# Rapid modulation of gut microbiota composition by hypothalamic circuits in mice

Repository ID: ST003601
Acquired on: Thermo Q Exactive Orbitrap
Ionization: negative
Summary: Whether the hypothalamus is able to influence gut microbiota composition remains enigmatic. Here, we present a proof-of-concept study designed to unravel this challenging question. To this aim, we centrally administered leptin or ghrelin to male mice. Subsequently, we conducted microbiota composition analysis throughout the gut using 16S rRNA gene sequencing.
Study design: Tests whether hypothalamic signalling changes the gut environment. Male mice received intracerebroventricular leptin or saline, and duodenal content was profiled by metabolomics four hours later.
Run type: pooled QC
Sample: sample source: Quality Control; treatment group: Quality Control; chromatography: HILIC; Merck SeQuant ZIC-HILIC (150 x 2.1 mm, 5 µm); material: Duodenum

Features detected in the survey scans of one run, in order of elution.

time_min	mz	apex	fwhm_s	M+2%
20.51	71.0139	2.1e5	330	-
20.51	310.9310	1.3e5	51	-
20.51	286.9696	8.8e4	45	-
20.51	321.9043	8.5e4	29	-
20.51	235.9727	6.9e4	54	-
20.51	372.9018	6.8e4	29	-
20.51	303.9599	5.5e4	54	-
20.51	183.9152	3.3e4	35	-
20.51	160.0625	2.7e4	38	-
20.57	191.9471	4.8e5	54	-
20.57	68.9958	3.0e5	22	-
20.57	91.0286	2.3e5	35	-
20.57	218.9828	2.2e5	38	-
20.57	208.9369	2.1e5	54	-
20.57	107.9951	7.6e4	29	-
20.57	276.9237	5.8e4	58	-
20.57	232.9150	5.6e4	42	-
20.57	327.9213	5.2e4	77	-
20.57	467.3016	3.9e4	90	-
20.57	354.9575	3.4e4	32	-
20.62	146.9625	1.6e5	19	-
20.62	259.9334	1.5e5	54	-
20.62	182.9969	8.7e4	71	-
20.62	320.8867	7.4e4	32	-
20.62	780.3112	3.8e4	26	-
20.62	325.2386	3.7e4	80	-
20.62	143.0362	3.2e4	55	-
20.67	225.9270	3.4e5	74	-
20.67	166.9254	7.0e4	58	-
20.67	401.2916	3.5e4	22	-
20.73	228.9991	1.6e5	35	-
20.73	139.0049	3.8e4	22	-
20.73	173.0575	3.7e4	22	-
20.73	73.0297	3.5e4	38	-
20.78	229.0061	6.5e4	87	-
20.78	144.9929	4.9e4	55	-
20.78	114.9911	4.5e4	68	-
20.78	130.9935	3.7e4	35	-
20.83	300.9024	3.2e4	29	-
20.94	118.9054	4.3e4	39	-
